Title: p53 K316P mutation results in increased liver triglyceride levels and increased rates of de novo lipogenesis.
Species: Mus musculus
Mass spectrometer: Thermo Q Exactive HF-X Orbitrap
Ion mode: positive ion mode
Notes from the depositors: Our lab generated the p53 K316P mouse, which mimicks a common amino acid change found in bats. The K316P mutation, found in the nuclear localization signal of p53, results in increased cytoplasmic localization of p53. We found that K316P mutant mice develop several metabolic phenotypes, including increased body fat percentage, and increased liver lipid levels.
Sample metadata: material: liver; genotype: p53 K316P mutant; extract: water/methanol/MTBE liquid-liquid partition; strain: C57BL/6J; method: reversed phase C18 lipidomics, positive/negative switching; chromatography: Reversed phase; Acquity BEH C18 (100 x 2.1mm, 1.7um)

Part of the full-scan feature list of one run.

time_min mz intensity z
1.95 280.264 5.3e7 1
1.95 320.256 5.2e7 1
2.01 296.258 1.2e8 1
2.01 279.232 6.4e7 1
2.03 318.240 1.7e8 1
2.29 568.340 4.5e7 1
2.45 544.340 9.9e7 1
2.55 520.340 1.6e8 1
3.33 522.355 1.0e8 1
3.38 496.340 9.9e8 1
3.38 518.322 4.5e7 1
3.43 581.243 5.5e7 1
3.46 637.305 4.4e8 1
3.46 659.287 4.4e7 1
3.52 529.399 4.8e7 1
4.52 256.263 1.0e8 1
4.69 524.371 6.5e8 1
4.72 282.279 5.1e8 1
4.72 563.551 9.5e7 1
4.72 1047.735 6.3e7 1
5.96 284.295 1.4e8 1
8.12 828.554 5.1e7 1
8.21 778.538 6.2e7 1
8.26 878.569 3.5e7 1
8.50 778.538 2.7e8 1
8.50 876.551 6.3e7 1
8.52 780.553 9.2e8 1
8.52 854.569 8.3e8 1
8.52 754.538 1.4e8 1
8.52 802.535 6.2e7 1
8.55 1584.099 5.7e7 1
8.57 804.553 1.8e9 1
8.57 1608.100 7.4e7 1
8.59 826.535 1.6e8 1
8.59 842.509 3.5e7 1
8.66 553.390 1.2e8 1
8.68 531.408 2.1e8 1
8.73 852.551 1.6e8 1
8.73 569.385 4.9e7 1
8.73 564.429 4.5e7 1
8.75 830.569 2.8e9 1
8.75 1660.132 1.3e8 1
8.78 754.538 4.0e8 1
8.78 704.522 4.0e7 1
8.80 621.487 1.1e8 1
8.82 762.506 2.1e8 1
8.82 1610.116 8.3e7 1
8.84 780.553 2.9e9 1
8.84 1560.101 1.6e8 1
8.84 701.558 6.6e7 1
8.87 802.535 1.7e8 1
8.87 1584.100 5.6e7 1
8.87 818.509 3.7e7 1
8.89 804.553 5.3e8 1
8.89 826.536 3.8e7 1
8.91 752.520 5.8e7 1
8.91 1510.084 4.4e7 1
8.93 730.537 9.4e8 1
8.93 856.584 1.5e8 1
8.96 792.553 1.6e8 1
8.96 788.522 1.2e8 1
8.96 828.551 6.9e7 1
8.96 647.503 5.1e7 1
8.98 1486.085 5.2e7 1
9.00 806.569 4.6e9 1
9.00 1562.115 5.5e8 1
9.00 1612.132 4.0e8 1
9.00 599.503 1.7e8 1
9.05 756.553 3.1e9 1
9.05 1512.100 2.2e8 1
9.05 625.518 1.2e8 1
9.05 818.568 6.6e7 1
9.07 1536.100 2.6e8 1
9.07 1586.116 1.7e8 1
9.09 780.553 2.5e9 1
9.09 738.506 1.9e8 1
9.09 1560.100 1.2e8 1
9.09 597.487 1.1e8 1
9.09 802.534 3.9e7 1
9.09 778.536 3.9e7 1
9.11 762.506 4.2e7 1
9.13 1538.113 2.2e8 1
9.16 1588.128 1.2e8 1
9.18 782.569 6.1e9 1
9.18 1564.131 7.1e8 1
9.18 804.551 1.0e8 1
9.20 1614.148 9.0e7 1
9.20 601.519 5.0e7 1
9.22 1546.086 3.7e7 1
9.24 768.554 3.1e8 1
9.24 764.522 2.3e8 1
9.24 623.503 1.3e8 1
9.24 714.506 9.4e7 1
9.24 689.559 8.2e7 1
9.24 573.488 6.7e7 1
9.24 1550.118 4.0e7 1
9.29 794.569 3.0e8 1
9.31 575.503 1.5e8 1
9.31 738.507 1.1e8 1
9.31 597.488 5.6e7 1
9.33 1512.102 5.0e7 1
9.35 1562.117 3.3e8 1
9.37 744.554 7.9e7 1
9.40 806.570 1.2e10 1
9.40 1551.121 4.1e7 -
9.42 1612.133 2.3e9 1
9.46 1638.149 1.0e9 1
9.46 1664.164 1.5e8 1
9.48 832.585 3.0e9 1
9.48 1576.132 6.6e7 1
9.50 828.551 2.8e8 1
9.50 770.569 1.9e8 1
9.50 854.566 9.8e7 1
9.50 844.525 5.6e7 1
9.50 792.591 4.7e7 1
9.50 740.521 3.6e7 -
9.53 858.601 3.8e8 1
9.53 792.553 1.3e8 1
9.53 570.547 6.4e7 1
9.53 794.567 5.9e7 1
9.55 796.584 5.8e7 1
9.55 818.568 3.7e7 1
9.57 706.538 1.6e8 1
9.57 1570.085 8.8e7 1
9.57 786.505 5.5e7 1
9.57 651.533 4.4e7 1
9.59 764.522 2.1e9 1
9.59 623.503 1.1e9 1
9.59 1528.039 7.1e8 1
9.59 1588.133 9.8e7 1
9.61 1554.054 1.2e8 1
9.63 1546.086 3.8e8 1
9.65 782.569 1.0e10 1
9.65 1564.133 2.0e9 1
9.65 790.538 2.7e8 1
9.65 1572.101 1.3e8 1
9.65 649.519 1.0e8 1
9.68 1514.117 1.7e8 1
9.70 1590.148 8.0e8 1
9.72 808.585 3.0e9 1
9.72 703.574 4.4e8 1
9.72 732.553 3.9e8 1
9.72 1616.164 1.6e8 1
9.72 1485.138 1.1e8 1
9.72 1511.154 3.7e7 1
9.74 834.600 2.2e8 1
9.74 832.585 7.2e7 1
9.74 738.646 4.6e7 -
9.76 1540.132 6.2e8 1
9.76 836.543 7.7e7 1
9.76 1490.115 6.0e7 1
9.76 651.533 4.6e7 1
9.76 1461.137 4.0e7 1
9.76 1522.083 3.8e7 1
9.80 758.569 1.2e10 1
9.80 820.584 4.8e7 1
9.83 1516.133 3.5e9 1
9.83 627.534 3.4e8 1
9.83 1645.126 6.9e7 1
9.83 887.564 5.4e7 1
9.83 904.590 3.8e7 1
9.85 1542.146 1.0e9 1
9.89 1480.038 2.1e8 1
9.89 1524.101 2.0e8 1
9.89 1498.086 1.7e8 1
9.91 740.522 9.3e8 1
9.91 625.519 6.1e8 1
9.91 599.503 5.2e8 1
9.91 1506.054 3.9e8 1
9.91 1532.070 2.4e8 1
9.91 792.590 3.6e7 1
9.93 766.538 1.2e9 1
9.93 577.519 8.8e7 1
9.93 1554.151 3.5e7 1
9.95 808.585 1.4e9 1
9.95 1550.118 6.8e7 1
9.95 792.553 3.5e7 -
9.97 1592.163 2.0e8 1
9.97 603.534 9.5e7 1
9.99 813.547 7.0e7 -
10.01 784.585 7.9e9 1
10.01 1568.163 1.2e9 1
10.01 1594.178 3.4e8 1
10.01 748.528 7.1e7 1
10.03 1500.101 1.1e8 1
10.03 766.575 8.3e7 1
10.03 705.591 6.0e7 1
10.05 810.600 1.4e9 1
10.05 716.523 5.8e8 1
10.05 575.504 4.9e8 1
10.05 1458.055 1.6e8 1
10.05 753.614 1.2e8 1
10.05 1580.168 1.2e8 1
10.05 1432.040 1.1e8 1
10.05 1526.117 9.2e7 1
10.05 720.554 5.6e7 1
10.08 796.585 9.2e8 1
10.08 742.539 6.1e8 1
10.08 601.520 4.3e8 1
10.08 746.570 3.3e8 1
